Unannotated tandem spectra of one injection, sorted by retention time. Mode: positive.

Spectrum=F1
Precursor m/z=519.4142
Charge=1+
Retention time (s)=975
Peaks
501.4346 (1000)
510.6208 (253)
459.2997 (249)
460.9015 (242)
401.1666 (218)
483.3377 (199)
502.4341 (160)
461.5481 (139)
403.1578 (127)
451.1166 (118)
477.2286 (105)
475.2841 (86)
311.2930 (80)
492.2942 (67)
476.3483 (64)
357.1760 (64)
504.0078 (64)
463.3704 (54)

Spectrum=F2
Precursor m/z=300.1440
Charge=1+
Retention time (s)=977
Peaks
283.1579 (1000)
282.2299 (753)
212.9095 (685)
137.0544 (478)
155.0424 (263)
168.0259 (209)
240.1429 (190)
156.2029 (186)
142.0430 (173)
281.2207 (119)
229.2335 (119)
205.9506 (106)
257.1555 (105)
192.1032 (87)
242.1321 (64)
257.9708 (54)
199.2314 (45)

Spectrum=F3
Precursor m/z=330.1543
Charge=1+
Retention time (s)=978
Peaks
186.0371 (1000)
270.0162 (322)
268.2757 (319)
312.3321 (317)
258.1515 (274)
311.1593 (274)
145.1193 (258)
207.1088 (223)
313.1942 (102)
286.2261 (81)
237.1845 (70)
271.1790 (66)
272.2322 (61)
273.2644 (49)
255.9661 (44)
260.2590 (44)
182.1182 (41)
241.1332 (40)

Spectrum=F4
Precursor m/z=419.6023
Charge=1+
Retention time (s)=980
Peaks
100.1118 (1000)
119.1288 (97)

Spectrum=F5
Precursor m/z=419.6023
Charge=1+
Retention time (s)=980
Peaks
100.0633 (1000)
275.1031 (290)
127.0596 (117)
101.1252 (62)
119.1359 (53)
148.9871 (48)
293.1449 (42)
401.2983 (33)
402.1444 (29)
281.2327 (26)
289.2093 (22)

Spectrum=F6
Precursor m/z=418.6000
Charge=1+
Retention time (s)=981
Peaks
100.0633 (1000)
401.2183 (43)
362.3040 (41)
358.2227 (41)
400.2545 (34)

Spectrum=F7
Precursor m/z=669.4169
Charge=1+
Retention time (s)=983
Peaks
499.2391 (1000)
555.3022 (798)
369.1823 (291)
611.3657 (231)
556.3059 (194)
613.2690 (160)
500.2455 (122)
624.4305 (82)
612.3686 (82)
414.0063 (80)
149.0162 (79)
512.4042 (79)
368.3383 (77)
114.1234 (76)
356.1442 (75)
170.8959 (75)
198.0527 (69)
103.8705 (61)

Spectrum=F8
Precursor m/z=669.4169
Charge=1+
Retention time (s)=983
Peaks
611.3500 (1000)
613.2429 (500)
651.3138 (79)
609.7184 (57)
369.1335 (43)
633.4997 (35)
441.2992 (25)
652.9941 (24)
553.0839 (20)
255.0884 (20)

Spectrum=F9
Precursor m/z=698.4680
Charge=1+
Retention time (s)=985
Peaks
499.2386 (1000)
555.3026 (794)
611.3733 (200)
683.2225 (72)
211.9217 (72)
371.3156 (68)
559.2523 (68)
509.5523 (66)
557.7621 (66)
331.2829 (64)
236.8694 (64)
556.8541 (64)
311.2917 (60)
461.5629 (60)
263.2844 (59)
401.0524 (55)
155.1366 (55)
323.6693 (54)

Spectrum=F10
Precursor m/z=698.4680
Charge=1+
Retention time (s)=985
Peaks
611.2833 (1000)
681.5031 (45)
680.0030 (38)
639.1998 (31)
680.8331 (29)
637.8892 (29)
481.3960 (28)

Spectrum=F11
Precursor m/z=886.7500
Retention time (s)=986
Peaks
828.6862 (1000)
702.7620 (265)
528.4973 (242)
827.8337 (119)

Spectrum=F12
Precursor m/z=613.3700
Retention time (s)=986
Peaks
501.2458 (1000)
557.3088 (637)
500.2431 (479)
556.3056 (127)
613.3722 (113)
499.2397 (59)
445.1835 (52)
444.1803 (30)

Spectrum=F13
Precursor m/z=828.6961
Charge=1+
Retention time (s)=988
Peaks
702.6889 (1000)
528.5482 (982)
228.0743 (414)
402.2151 (300)
127.0154 (225)
128.0217 (189)
245.0937 (179)
246.0998 (157)
189.0313 (61)
227.0677 (48)
528.2296 (34)
401.2086 (34)
527.5403 (32)
190.0368 (29)
302.1632 (29)
198.0631 (29)
241.0625 (21)

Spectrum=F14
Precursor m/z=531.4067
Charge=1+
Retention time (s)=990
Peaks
345.2100 (1000)
513.3810 (429)
273.1572 (417)
291.1811 (323)
111.1217 (83)
185.2048 (43)
167.1414 (40)
125.0986 (23)

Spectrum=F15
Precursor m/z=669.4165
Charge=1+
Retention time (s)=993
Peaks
611.2616 (1000)
613.2917 (619)
557.3148 (174)
651.4459 (118)
429.2553 (116)
643.0433 (116)
427.1055 (87)
566.5179 (85)
652.5412 (79)
393.1366 (76)
313.0492 (71)
237.0907 (64)
624.7668 (63)
423.3073 (56)
402.3453 (52)
549.6411 (41)
385.1805 (37)
391.0934 (34)

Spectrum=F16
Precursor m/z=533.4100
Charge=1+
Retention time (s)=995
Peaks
347.1787 (1000)
515.3700 (621)
346.2159 (554)
275.1617 (325)
345.2083 (277)
293.1615 (253)
274.1620 (252)
514.4224 (220)
273.1641 (172)
292.1804 (156)
291.1713 (108)
111.0954 (97)
125.1101 (50)
185.1596 (46)
112.1501 (38)
513.3788 (28)
123.0406 (26)

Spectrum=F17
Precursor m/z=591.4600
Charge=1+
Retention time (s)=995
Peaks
533.5092 (1000)
532.4028 (617)
574.5128 (443)
573.6392 (325)
387.3545 (155)
531.4529 (134)
385.3135 (124)
582.4096 (91)
309.3641 (73)
562.8354 (64)
556.9506 (61)
403.2507 (52)
133.0571 (52)
528.1881 (51)
386.2183 (48)
555.2477 (47)
523.4114 (46)
447.3214 (45)

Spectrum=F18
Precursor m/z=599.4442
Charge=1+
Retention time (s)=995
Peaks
389.3673 (1000)
298.3040 (326)
162.1426 (128)
105.0002 (115)
388.3607 (60)
133.1274 (51)
372.3406 (40)
179.1690 (30)
116.1001 (24)
345.2095 (21)
297.2995 (21)

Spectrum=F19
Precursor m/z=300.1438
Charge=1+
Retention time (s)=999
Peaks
283.2712 (1000)
282.0092 (467)
242.1860 (435)
256.9576 (338)
168.1102 (315)
200.1707 (170)
240.1213 (110)
284.1686 (92)
199.2029 (74)
111.0972 (48)
255.2951 (37)
190.0729 (28)

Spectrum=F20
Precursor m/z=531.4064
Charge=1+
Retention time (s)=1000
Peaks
345.1707 (1000)
513.3661 (463)
273.1301 (419)
291.1458 (316)
111.0972 (102)
167.2022 (42)
185.1869 (37)
512.5266 (30)
125.0969 (29)
122.9629 (23)

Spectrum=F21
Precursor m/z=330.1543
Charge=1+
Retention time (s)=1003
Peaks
186.1758 (1000)
270.3353 (698)
268.2450 (420)
312.2261 (410)
258.1729 (246)
311.2440 (235)
313.3002 (210)
294.2359 (113)
207.1226 (110)
269.2862 (102)
130.1128 (93)
255.3212 (88)
213.1863 (86)
238.3000 (84)
272.2647 (75)
171.1705 (65)
285.1573 (64)
273.3444 (57)

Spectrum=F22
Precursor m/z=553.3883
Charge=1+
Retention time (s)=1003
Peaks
313.1805 (1000)
553.3891 (266)
263.1978 (67)

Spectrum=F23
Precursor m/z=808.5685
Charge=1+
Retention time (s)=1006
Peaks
650.3594 (1000)
649.4136 (609)
621.3773 (302)
666.3782 (229)
184.0084 (193)
537.2319 (162)
648.4165 (148)
762.5191 (116)
678.4022 (78)
222.0340 (51)
606.3409 (44)
620.3062 (41)
694.4551 (39)
650.9911 (37)
477.2326 (30)
634.4765 (25)
550.3215 (20)

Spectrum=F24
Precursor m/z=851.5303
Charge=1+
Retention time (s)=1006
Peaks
493.3286 (1000)
667.4690 (961)
367.3204 (459)
227.0679 (239)
401.2084 (238)
127.0152 (147)
245.0936 (141)
732.5746 (111)
337.3094 (82)
527.2147 (48)
184.0737 (38)
772.5710 (32)
189.0315 (27)
301.1540 (23)
241.0632 (22)

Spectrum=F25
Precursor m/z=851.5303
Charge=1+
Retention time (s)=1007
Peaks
793.5121 (1000)
667.4885 (234)
493.2900 (232)
792.8442 (134)

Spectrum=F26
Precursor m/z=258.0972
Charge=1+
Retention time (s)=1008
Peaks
241.2154 (1000)
240.1772 (833)
198.1134 (476)
198.9597 (312)
216.2064 (215)
183.2215 (201)
215.2384 (165)
186.1093 (148)
153.0604 (112)
202.2194 (102)
179.1708 (102)
200.0855 (98)
176.2183 (96)
110.1385 (75)
95.1342 (65)
174.1154 (65)
164.1480 (53)
166.2003 (52)

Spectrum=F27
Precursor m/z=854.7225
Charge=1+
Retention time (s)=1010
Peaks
496.5220 (1000)
496.1970 (447)
440.1336 (303)
222.0138 (204)
196.0484 (124)
195.0417 (76)
796.6701 (70)
733.5786 (52)
184.0727 (43)
495.5186 (41)
740.6086 (41)
569.3767 (38)
120.9663 (33)
734.5855 (32)
287.2171 (25)
677.4485 (25)
388.6994 (24)
817.1075 (24)

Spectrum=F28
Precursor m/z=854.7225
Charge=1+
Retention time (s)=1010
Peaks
796.6935 (1000)
795.8836 (129)
837.6507 (29)
496.5666 (26)
753.4500 (25)

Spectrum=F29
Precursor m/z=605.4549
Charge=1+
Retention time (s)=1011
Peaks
605.4602 (1000)
588.4796 (385)
401.1824 (347)
587.6316 (345)
586.8633 (303)
305.2782 (217)
545.4849 (192)
547.3441 (180)
569.4177 (150)
489.3224 (142)
568.3903 (119)
546.3075 (116)
419.1798 (84)
549.3076 (80)
597.1124 (80)
506.8776 (78)
457.5515 (63)
529.3629 (60)

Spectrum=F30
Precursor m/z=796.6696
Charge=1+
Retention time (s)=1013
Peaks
496.5222 (1000)
440.1344 (469)
196.0479 (403)
496.1974 (319)
195.0418 (213)
495.5170 (48)
441.1389 (27)
497.2002 (20)

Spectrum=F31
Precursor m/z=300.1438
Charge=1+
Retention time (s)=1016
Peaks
283.2224 (1000)
281.9854 (323)
160.9638 (164)
264.2563 (118)
144.1179 (95)
258.2547 (94)
268.9588 (92)
112.1469 (85)
255.1320 (83)
200.0382 (66)
106.1120 (66)
218.2169 (59)
181.1420 (43)
221.8900 (37)
201.1189 (27)

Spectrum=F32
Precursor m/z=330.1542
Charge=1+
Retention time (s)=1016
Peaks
186.1201 (1000)
268.2698 (400)
258.1544 (279)
270.0027 (264)
311.2587 (209)
313.2727 (200)
145.1621 (191)
312.2601 (158)
207.2290 (143)
272.0321 (124)
73.0930 (98)
299.1359 (89)
285.2119 (74)
237.2490 (68)
238.1986 (65)
251.2948 (53)
187.1048 (49)
296.8759 (45)

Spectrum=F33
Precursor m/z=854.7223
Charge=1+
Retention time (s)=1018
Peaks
496.5219 (1000)
496.1963 (404)
440.1329 (286)
256.7140 (70)
509.2570 (64)
181.1219 (62)
303.6746 (60)
120.9655 (60)
396.9084 (57)
441.2893 (55)
468.2937 (54)
182.1194 (53)

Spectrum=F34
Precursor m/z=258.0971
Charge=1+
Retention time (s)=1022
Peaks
241.2004 (1000)
240.2202 (706)
201.1702 (199)
200.0812 (176)
198.0964 (169)
205.1760 (164)
214.0370 (127)
249.1729 (99)
187.1502 (90)
184.0204 (89)
217.0293 (85)
181.9584 (65)
197.1693 (63)
169.1518 (62)
84.1131 (53)
186.0332 (52)
172.1689 (41)
243.1544 (38)

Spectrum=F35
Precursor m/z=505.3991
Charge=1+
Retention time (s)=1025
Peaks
496.8282 (1000)
505.4064 (987)
488.3253 (292)
487.2686 (209)
387.1394 (187)
470.7293 (186)
385.3117 (138)
164.9549 (136)
469.9503 (124)
448.9846 (119)
445.2532 (107)
420.7859 (99)
417.3924 (92)
405.0452 (86)
375.0255 (84)
285.0968 (82)
469.2371 (82)
340.3598 (81)

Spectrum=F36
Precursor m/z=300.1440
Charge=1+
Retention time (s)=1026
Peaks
283.1923 (1000)
282.2548 (547)
281.2427 (357)
106.1167 (264)
194.1691 (233)
239.9736 (189)
271.8874 (150)
181.9804 (141)
139.0202 (120)
199.2014 (109)
267.1745 (107)
143.0160 (94)
212.8570 (92)
172.1851 (86)
136.0591 (86)
242.2290 (77)
200.2552 (68)
223.1255 (67)

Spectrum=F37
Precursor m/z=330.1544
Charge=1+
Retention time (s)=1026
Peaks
186.0414 (1000)
312.2651 (242)
270.2696 (220)
145.1617 (219)
258.1258 (201)
313.3459 (156)
207.2051 (147)
311.1651 (128)
268.3267 (89)
256.2551 (82)
272.1870 (79)
269.3252 (76)
238.2352 (74)
199.1725 (59)
213.0952 (59)
237.2655 (58)
255.1454 (50)
288.8898 (44)

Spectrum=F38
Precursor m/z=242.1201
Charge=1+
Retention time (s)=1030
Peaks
224.1575 (1000)
182.1571 (996)
200.1503 (740)
225.1355 (365)
165.1468 (331)
183.1703 (216)
196.2283 (181)
214.2651 (143)
171.1431 (126)
177.1760 (111)
97.0706 (94)
101.1057 (79)
205.9491 (64)
100.0256 (54)
171.9162 (36)
170.2149 (24)
154.1671 (24)
212.0444 (22)

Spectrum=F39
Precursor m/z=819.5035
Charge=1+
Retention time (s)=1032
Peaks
461.3021 (1000)
495.1909 (434)
439.1284 (360)
195.0417 (324)
184.0726 (66)
761.4457 (36)
223.2634 (34)
705.3952 (33)
342.0351 (33)
668.8831 (31)
205.7710 (30)
258.8028 (30)
637.4349 (30)
514.3170 (29)
123.0816 (28)

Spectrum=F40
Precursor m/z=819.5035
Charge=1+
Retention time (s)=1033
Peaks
761.4099 (1000)
461.2434 (42)

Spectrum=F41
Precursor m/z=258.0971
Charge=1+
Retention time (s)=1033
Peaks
240.1073 (1000)
183.2234 (684)
241.2621 (673)
242.1712 (335)
239.1827 (296)
90.0384 (268)
200.1052 (212)
135.1597 (205)
182.1098 (146)
186.2319 (132)
157.8355 (123)
201.1714 (123)
80.9101 (123)
58.9040 (102)
199.0966 (88)
198.1684 (81)
212.0400 (59)
216.7940 (36)

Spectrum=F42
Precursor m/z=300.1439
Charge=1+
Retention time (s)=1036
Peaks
283.1675 (1000)
282.3429 (362)
254.1055 (171)
168.0868 (115)
207.1676 (114)
187.1767 (93)
265.8424 (73)
242.2281 (69)
164.9954 (62)
210.2288 (56)
272.2996 (48)
137.1669 (43)
123.0392 (38)
226.1095 (25)
239.9821 (25)
169.0284 (24)

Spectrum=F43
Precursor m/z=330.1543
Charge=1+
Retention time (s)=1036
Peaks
186.0081 (1000)
270.2432 (472)
145.0720 (274)
258.2151 (234)
313.3220 (200)
312.3520 (197)
268.3185 (189)
311.3166 (131)
207.1721 (91)
299.2243 (84)
237.2476 (83)
272.0589 (77)
294.0675 (72)
148.1734 (69)
283.7118 (50)
213.2022 (48)
172.0886 (46)
285.3477 (43)

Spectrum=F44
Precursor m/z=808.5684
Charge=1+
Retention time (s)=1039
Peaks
650.4279 (1000)
621.4049 (760)
666.4144 (555)
537.3280 (479)
184.0567 (470)
762.5838 (340)
649.4587 (248)
606.3901 (164)
620.4142 (127)
648.4747 (121)
222.0600 (118)
477.3170 (78)
622.4045 (61)
341.1060 (54)
478.2881 (50)
425.2711 (49)
550.3842 (48)
310.2107 (26)

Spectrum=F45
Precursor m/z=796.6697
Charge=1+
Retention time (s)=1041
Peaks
670.6628 (1000)
496.1968 (566)
440.1343 (449)
482.5063 (160)
314.1262 (115)
370.1889 (110)
369.1825 (68)
182.0323 (48)
614.6006 (36)
497.1997 (36)
441.1389 (23)
313.1197 (23)

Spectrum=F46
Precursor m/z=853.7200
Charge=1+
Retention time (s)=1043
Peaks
795.5882 (1000)
794.6590 (71)
807.7004 (43)
669.6650 (25)
552.3865 (24)
553.3871 (22)

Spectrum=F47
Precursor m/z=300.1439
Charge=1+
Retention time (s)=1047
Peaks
283.2037 (1000)
282.2503 (559)
240.9902 (157)
200.0536 (147)
240.0120 (137)
95.0935 (103)
106.0923 (97)
168.1770 (95)
228.2818 (83)
264.2757 (82)
272.0164 (80)
242.0039 (79)
155.0385 (73)
187.1764 (69)
90.0087 (66)
243.9951 (63)
111.0068 (62)
216.1965 (61)

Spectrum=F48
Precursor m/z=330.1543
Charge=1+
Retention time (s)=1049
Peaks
186.0350 (1000)
145.1669 (343)
268.1927 (306)
270.2642 (234)
313.1997 (196)
312.3402 (182)
258.0515 (177)
269.2786 (112)
207.0625 (109)
272.2140 (94)
256.2304 (86)
200.1743 (64)
255.2128 (59)
288.1390 (44)
73.0723 (41)
308.0380 (31)
87.0254 (30)
97.1287 (28)

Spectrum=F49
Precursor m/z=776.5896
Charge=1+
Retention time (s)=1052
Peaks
448.2819 (1000)
492.3432 (378)
184.0733 (191)
389.2059 (73)
146.9826 (51)
535.4749 (46)
317.3311 (43)
655.6011 (42)
420.3132 (41)
277.9642 (40)
375.8000 (39)
740.5252 (38)
335.0039 (38)
226.0142 (37)
413.6891 (37)
174.9044 (36)
253.8780 (35)
208.2502 (35)

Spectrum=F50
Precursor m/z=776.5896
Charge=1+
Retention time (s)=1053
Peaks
448.2215 (1000)
759.5540 (557)
740.6099 (281)
492.4340 (272)
718.6577 (129)
741.4560 (124)
758.7159 (110)
717.4280 (91)
754.3580 (70)
591.5421 (52)
506.3259 (47)
491.7974 (44)
476.3763 (36)
448.9995 (36)
767.4838 (34)
755.1140 (33)
475.3297 (32)
742.1133 (29)

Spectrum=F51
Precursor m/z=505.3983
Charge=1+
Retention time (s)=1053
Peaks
123.1161 (1000)

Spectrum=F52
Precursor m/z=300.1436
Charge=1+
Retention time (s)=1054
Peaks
283.2457 (1000)
282.1591 (213)
210.0887 (197)
232.0338 (170)
281.2512 (130)
240.0786 (106)
257.1175 (103)
234.1064 (103)
244.2274 (90)
180.1617 (79)
199.2280 (70)
130.9821 (62)
252.0388 (61)
113.0317 (58)
269.2598 (38)
226.2510 (37)
211.1082 (35)
224.0755 (25)

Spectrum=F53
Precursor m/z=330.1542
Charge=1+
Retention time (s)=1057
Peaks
186.0516 (1000)
270.0241 (440)
145.1913 (313)
312.2549 (290)
268.2554 (270)
207.1664 (243)
311.0909 (242)
258.0024 (185)
313.1895 (170)
238.1804 (150)
272.2074 (95)
256.2620 (91)
255.2592 (79)
110.9458 (67)
295.3479 (65)
288.1028 (65)
229.1213 (45)
199.1734 (43)

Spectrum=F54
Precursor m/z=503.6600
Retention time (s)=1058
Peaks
503.6603 (1000)
502.6546 (164)
503.3341 (12)
503.4725 (7)
503.8149 (7)
503.7809 (6)
503.8838 (6)
503.9173 (6)
503.4054 (6)
503.9854 (5)
503.5431 (5)

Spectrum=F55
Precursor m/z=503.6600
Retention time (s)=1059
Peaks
447.5432 (1000)
446.5117 (224)
486.3203 (217)
184.1565 (124)
389.4678 (79)
429.6539 (78)
364.4450 (71)
377.1464 (52)
467.0132 (45)
484.9505 (43)
361.3612 (40)
445.2026 (40)
385.0382 (39)
448.4229 (37)
123.0602 (35)
386.7757 (31)
443.4691 (25)
365.1987 (23)

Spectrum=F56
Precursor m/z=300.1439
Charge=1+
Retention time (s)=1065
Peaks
283.2812 (1000)
264.2628 (412)
240.0385 (356)
242.8385 (189)
258.2712 (163)
114.0016 (162)
212.2518 (152)
186.1367 (151)
285.3278 (146)
242.0110 (135)
185.1551 (134)
123.1177 (114)
81.1144 (107)
175.1881 (83)
187.1595 (79)
202.1926 (73)
83.9831 (46)
250.2421 (45)

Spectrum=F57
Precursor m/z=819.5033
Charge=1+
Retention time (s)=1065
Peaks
635.4427 (1000)
495.1903 (669)
439.1281 (380)
447.2863 (105)
313.1207 (99)
184.0717 (90)
369.1807 (79)
761.4603 (62)
341.2992 (49)
129.8462 (48)
703.2178 (47)
669.3839 (46)
245.7646 (46)
661.8289 (45)
581.2668 (45)
308.8161 (40)

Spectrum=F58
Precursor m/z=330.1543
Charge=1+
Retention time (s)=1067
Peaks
186.0547 (1000)
312.1661 (409)
145.1636 (316)
268.3343 (152)
313.1886 (136)
311.1971 (105)
258.1639 (95)
255.2919 (84)
274.1429 (82)
207.1812 (78)
137.0524 (75)
272.2805 (74)
256.2949 (59)
121.1146 (55)
173.1722 (54)
294.0538 (50)
254.1625 (46)
262.0439 (41)

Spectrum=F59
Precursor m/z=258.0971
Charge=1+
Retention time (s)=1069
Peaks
241.1967 (1000)
240.2822 (747)
197.9189 (315)
201.1570 (233)
183.1073 (229)
168.0634 (187)
156.0571 (184)
223.0813 (149)
109.1183 (149)
239.1277 (138)
216.9470 (121)
198.9932 (120)
158.9358 (99)
128.8782 (96)
114.0485 (87)
221.0081 (75)
199.9103 (71)
144.1654 (58)

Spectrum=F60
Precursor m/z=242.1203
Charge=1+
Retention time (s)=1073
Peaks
182.1082 (1000)
224.2547 (463)
199.8896 (247)
183.0625 (149)
114.1402 (127)
196.1928 (118)
172.1021 (108)
225.0753 (77)
158.0371 (71)
58.0578 (70)
214.1952 (68)
181.1521 (64)
184.1061 (55)
121.1217 (53)
107.1391 (53)
127.0588 (51)
197.1226 (51)
106.1039 (43)

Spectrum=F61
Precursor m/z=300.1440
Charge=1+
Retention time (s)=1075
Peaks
283.1623 (1000)
282.1832 (949)
253.0985 (262)
171.0696 (251)
242.2900 (243)
204.1510 (216)
224.0176 (168)
228.0866 (167)
237.1753 (136)
265.1992 (136)
206.0521 (133)
183.1904 (116)
232.0413 (91)
142.1110 (90)
132.0777 (78)
184.1707 (76)
159.1058 (66)
200.1508 (63)

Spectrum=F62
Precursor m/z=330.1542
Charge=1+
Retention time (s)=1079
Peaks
186.1018 (1000)
145.0375 (432)
312.1639 (337)
268.3169 (326)
270.2582 (296)
258.1316 (292)
311.2194 (174)
207.1227 (166)
237.1582 (162)
313.1725 (122)
238.2733 (118)
256.1302 (110)
295.1836 (91)
273.1344 (91)
187.1776 (79)
133.0744 (75)
262.1635 (52)
291.9380 (49)

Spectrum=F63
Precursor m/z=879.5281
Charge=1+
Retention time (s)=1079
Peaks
579.3825 (1000)
613.2706 (555)
580.3860 (382)
369.1835 (345)
557.2086 (289)
669.3332 (283)
391.2255 (249)
313.1208 (230)
614.2739 (198)
181.0266 (141)
670.3377 (113)
558.2112 (88)
370.1871 (71)
392.2291 (53)
581.3892 (52)
283.1102 (44)
314.1245 (39)
523.3199 (34)

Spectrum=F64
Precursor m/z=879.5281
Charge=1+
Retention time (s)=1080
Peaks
579.5964 (1000)
669.3391 (365)
823.4899 (324)
613.2614 (153)
670.1980 (57)
824.3491 (53)
614.2303 (22)
822.8398 (20)

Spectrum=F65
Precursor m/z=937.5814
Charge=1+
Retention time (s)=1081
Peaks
879.5340 (1000)
878.4973 (193)
880.4696 (68)
901.6514 (60)
852.4016 (55)
888.4432 (47)
637.5176 (47)
920.3911 (42)
862.4423 (40)
919.5603 (39)
749.7391 (37)
750.9821 (35)
401.7630 (35)
851.2775 (34)
395.3893 (29)
877.3741 (26)
627.4153 (24)
720.6139 (23)

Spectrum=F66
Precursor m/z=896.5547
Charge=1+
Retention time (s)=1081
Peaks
879.4537 (1000)
838.3750 (853)
778.3563 (637)
780.3929 (420)
611.4600 (350)
839.4736 (312)
596.4557 (253)
840.5521 (215)
720.4666 (185)
878.4180 (184)
779.4269 (134)
781.3785 (125)
836.4039 (124)
612.3076 (91)
614.4749 (90)
721.4911 (83)
860.3508 (81)
854.1895 (75)

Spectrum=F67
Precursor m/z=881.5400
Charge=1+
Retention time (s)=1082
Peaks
581.3875 (1000)
580.3841 (932)
614.2720 (513)
615.2755 (489)
579.3812 (334)
671.3386 (323)
558.2100 (247)
370.1859 (238)
670.3353 (231)
369.1825 (222)
559.2120 (199)
392.2281 (198)
313.1198 (193)
613.2684 (174)
391.2242 (161)
314.1236 (144)
181.0261 (134)
557.2070 (123)

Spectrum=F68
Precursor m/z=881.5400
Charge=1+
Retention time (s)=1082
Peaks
580.3629 (1000)
581.2730 (658)
579.4373 (390)
825.4001 (278)
670.3116 (240)
824.4330 (200)
671.2858 (185)
614.1942 (81)
669.2773 (74)
615.1932 (55)
613.1877 (37)
823.5203 (30)

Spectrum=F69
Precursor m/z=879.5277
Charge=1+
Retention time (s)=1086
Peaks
579.3807 (1000)
613.2682 (529)
669.3309 (304)
369.1823 (239)
557.2063 (232)
391.2240 (170)
313.1196 (137)
181.0259 (69)
523.3185 (27)
283.1090 (24)

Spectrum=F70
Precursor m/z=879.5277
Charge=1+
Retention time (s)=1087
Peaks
579.3908 (1000)
823.4546 (266)
669.3256 (250)
613.2512 (83)

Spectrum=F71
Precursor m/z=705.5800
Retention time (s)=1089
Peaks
184.0732 (1000)
185.0768 (260)
186.0774 (113)

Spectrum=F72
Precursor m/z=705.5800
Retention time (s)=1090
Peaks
184.0501 (1000)
185.0464 (278)
687.5916 (127)
186.0204 (102)
686.5924 (24)

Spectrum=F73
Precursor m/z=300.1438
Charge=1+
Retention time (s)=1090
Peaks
283.1488 (1000)
282.1833 (353)
242.2216 (196)
167.9733 (130)
153.1318 (101)
210.2279 (96)
237.1590 (94)
230.1853 (92)
90.9560 (69)
218.0208 (44)
223.2299 (44)
269.9161 (36)

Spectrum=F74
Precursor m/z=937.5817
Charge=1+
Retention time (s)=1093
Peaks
879.5853 (1000)
901.3850 (630)
888.5350 (572)
880.5769 (555)
725.6274 (453)
877.5110 (378)
919.7927 (363)
806.5710 (206)
902.3492 (204)
908.1811 (171)
878.8781 (161)
920.7080 (141)
781.5255 (129)
669.2733 (127)
821.5161 (114)
478.4018 (113)
819.6006 (112)
550.2884 (111)

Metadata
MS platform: LTQ Velos ETD
Run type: pooled QC
Method: lipidomics LC-MS/MS positive mode
Dataset: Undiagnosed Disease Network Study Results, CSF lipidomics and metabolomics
